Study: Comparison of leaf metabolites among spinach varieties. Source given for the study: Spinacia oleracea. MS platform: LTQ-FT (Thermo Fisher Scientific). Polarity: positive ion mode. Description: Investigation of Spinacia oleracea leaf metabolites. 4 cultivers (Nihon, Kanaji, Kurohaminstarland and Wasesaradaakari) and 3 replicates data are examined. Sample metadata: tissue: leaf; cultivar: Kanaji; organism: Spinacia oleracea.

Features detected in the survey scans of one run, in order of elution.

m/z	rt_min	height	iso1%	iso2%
260.542	27.05	4.5e4	-	-
260.550	27.05	4.3e4	-	-
260.548	27.05	3.5e4	-	-
260.544	27.05	3.5e4	-	-
235.182	27.05	1.8e4	-	-
362.076	27.05	1.6e4	-	-
520.592	27.05	1.5e4	-	-
142.097	27.09	3.6e4	-	-
540.066	27.09	3.2e4	53	-
173.699	27.09	2.1e4	-	-
521.065	27.09	2.0e4	-	-
541.281	27.15	1.7e4	-	-
382.029	27.15	1.2e4	-	-
236.179	27.18	7.0e3	-	-
487.341	27.21	4.7e4	-	-
394.328	27.21	1.1e4	-	-
811.919	27.24	1.6e4	-	-
1495.728	27.24	1.5e4	-	-
143.118	27.24	8.0e3	-	-
706.544	27.32	4.2e4	-	-
378.030	27.32	2.0e4	-	-
266.232	27.35	4.0e4	-	-
812.415	27.35	3.8e4	-	-
706.726	27.35	2.8e4	-	-
706.816	27.35	2.3e4	-	-
595.476	27.35	1.3e4	-	-
376.033	27.39	3.0e4	-	-
793.401	27.39	1.0e4	-	-
612.208	27.42	1.7e4	-	-
777.098	27.45	3.2e4	-	-
381.035	27.45	1.3e4	-	-
706.688	27.45	6.4e3	-	-
706.635	27.49	3.5e4	-	-
811.446	27.49	2.7e4	-	-
776.998	27.49	2.3e4	-	-
777.198	27.49	2.1e4	-	-
863.331	27.49	2.0e4	-	-
647.832	27.49	2.0e4	-	-
376.042	27.49	1.9e4	-	-
224.185	27.49	1.8e4	-	-
610.211	27.49	1.0e4	-	-
1103.707	27.49	6.4e3	-	-
706.453	27.54	4.3e4	-	-
379.038	27.54	3.6e4	-	-
647.666	27.54	2.2e4	-	-
541.282	27.54	1.4e4	-	-
971.484	27.57	4.8e4	-	-
612.267	27.57	4.4e4	-	-
661.358	27.57	2.2e4	-	-
504.340	27.57	1.6e4	-	-
394.339	27.61	9.6e3	-	-
892.836	27.64	3.0e4	-	-
609.299	27.64	8.4e3	-	-
714.671	27.68	3.2e4	-	-
469.354	27.68	1.4e4	-	-
394.329	27.68	1.4e4	-	-
1120.725	27.68	1.0e4	-	-
892.712	27.71	3.4e4	-	-
1020.099	27.71	2.9e4	-	-
1020.385	27.71	2.6e4	-	-
892.963	27.71	1.9e4	-	-
376.042	27.71	1.4e4	-	-
391.284	27.71	1.1e4	-	-
649.428	27.76	4.5e4	-	-
649.520	27.76	3.8e4	-	-
793.855	27.76	2.8e4	-	-
793.410	27.76	2.0e4	-	-
793.633	27.80	3.0e4	-	-
1019.812	27.80	1.8e4	-	-
1004.402	27.83	1.9e4	-	-
793.522	27.86	3.4e4	-	-
374.160	27.89	4.0e4	-	-
649.791	27.89	2.7e4	-	-
394.343	27.89	1.6e4	-	-
649.337	27.92	4.2e4	-	-
595.477	27.92	3.1e4	-	-
381.035	27.92	1.7e4	-	-
535.076	27.92	1.1e4	-	-
595.560	27.95	2.9e4	-	-
793.745	27.95	2.8e4	-	-
267.550	27.95	2.5e4	-	-
267.556	27.95	1.9e4	-	-
1143.382	27.95	1.7e4	82	-
267.551	28.00	3.0e4	-	-
267.558	28.00	1.9e4	-	-
1495.725	28.00	1.9e4	-	-
595.309	28.00	1.8e4	115	-
534.608	28.00	1.2e4	-	-
649.702	28.03	4.5e4	-	-
595.393	28.03	4.4e4	-	-
1069.148	28.03	3.4e4	46	-
714.771	28.03	2.0e4	-	-
593.113	28.06	3.9e4	-	-
142.097	28.06	3.3e4	-	-
649.246	28.09	3.2e4	-	-
892.963	28.09	2.6e4	-	-
394.356	28.09	1.7e4	-	-
823.359	28.09	1.4e4	-	-
198.185	28.09	1.1e4	-	-
809.359	28.12	2.1e4	60	-
1020.527	28.12	1.7e4	-	-
972.428	28.12	1.2e4	-	-
266.232	28.15	3.6e4	-	-
525.714	28.15	3.4e4	54	-
1019.955	28.15	2.8e4	-	-
1014.017	28.15	1.5e4	-	-
649.611	28.19	4.1e4	-	-
359.076	28.19	1.9e4	-	-
733.379	28.19	1.8e4	-	-
607.263	28.19	9.2e3	-	-
971.426	28.24	2.4e4	-	-
971.496	28.24	8.5e3	-	-
714.069	28.27	3.7e4	-	-
1020.243	28.27	1.9e4	-	-
810.902	28.27	1.3e4	-	-
378.043	28.27	9.7e3	-	-
793.411	28.30	3.3e4	-	-
1020.387	28.30	1.9e4	-	-
541.281	28.30	1.7e4	-	-
236.180	28.30	5.6e3	-	-
892.837	28.34	2.9e4	-	-
609.264	28.34	1.9e4	-	-
609.300	28.34	8.8e3	-	-
793.634	28.37	3.4e4	-	-
892.587	28.37	3.2e4	-	-
1020.099	28.37	2.9e4	-	-
714.671	28.37	2.8e4	-	-
376.042	28.37	1.6e4	-	-
249.206	28.37	1.5e4	-	-
391.284	28.37	9.2e3	-	-
892.461	28.40	2.0e4	-	-
469.353	28.40	1.6e4	-	-
266.232	28.43	4.2e4	-	-
811.920	28.43	2.1e4	-	-
649.884	28.43	1.5e4	-	-
649.703	28.43	1.3e4	-	-
188.019	28.43	8.3e3	-	-
1277.576	28.51	4.0e4	-	-
142.097	28.51	3.2e4	-	-
680.371	28.51	1.3e4	-	-
382.029	28.51	1.1e4	-	-
600.294	28.55	4.3e4	-	-
649.337	28.55	1.8e4	-	-
143.118	28.55	9.3e3	-	-
1145.535	28.62	4.6e4	61	-
679.368	28.62	3.2e4	-	-
224.185	28.62	1.3e4	-	-
999.480	28.62	1.1e4	-	-
503.336	28.66	2.6e4	-	-
812.414	28.66	8.7e3	-	-
781.436	28.72	4.5e4	-	-
943.490	28.72	3.4e4	-	-
649.394	28.72	2.8e4	-	-
266.232	28.75	3.9e4	-	-
569.758	28.75	2.1e4	-	-
1277.576	28.79	3.8e4	52	-
236.184	28.79	3.0e4	-	-
380.037	28.83	4.8e3	-	-
142.097	28.86	2.2e4	-	-
394.334	28.86	1.2e4	-	-
1013.494	28.89	3.7e4	57	-
317.063	28.94	2.1e4	-	-
524.706	29.00	1.6e4	-	-
1133.995	29.00	1.3e4	188	-
142.097	29.03	2.8e4	-	-
810.398	29.03	1.8e4	-	-
609.263	29.03	1.5e4	-	-
969.381	29.06	5.5e3	-	-
808.346	29.06	4.6e3	-	-
377.041	29.13	3.7e4	-	-
347.075	29.18	4.5e4	-	-
266.232	29.18	3.7e4	-	-
224.185	29.21	1.4e4	-	-
394.349	29.21	9.0e3	-	-
236.184	29.24	3.2e4	-	-
223.452	29.24	6.3e3	-	-
377.041	29.27	3.7e4	-	-
142.098	29.27	2.5e4	-	-
953.436	29.27	2.0e4	-	-
970.464	29.27	1.4e4	-	-
663.373	29.30	2.9e4	-	-
791.384	29.30	1.3e4	-	-
812.419	29.30	9.6e3	-	-
376.045	29.30	7.1e3	-	-
669.144	29.33	2.5e4	-	-
378.031	29.33	2.1e4	-	-
570.325	29.36	6.7e3	-	-
377.041	29.41	3.9e4	18	-
525.714	29.41	1.5e4	-	-
988.421	29.44	9.9e3	-	-
376.042	29.48	1.6e4	-	-
188.019	29.48	9.8e3	-	-
551.351	29.48	8.4e3	-	-
663.302	29.55	3.4e4	-	-
609.262	29.55	1.3e4	-	-
649.394	29.58	3.3e4	-	-
249.206	29.58	1.6e4	-	-
359.076	29.58	1.1e4	-	-
1088.237	29.58	1.1e4	-	-
280.248	29.58	1.1e4	-	-
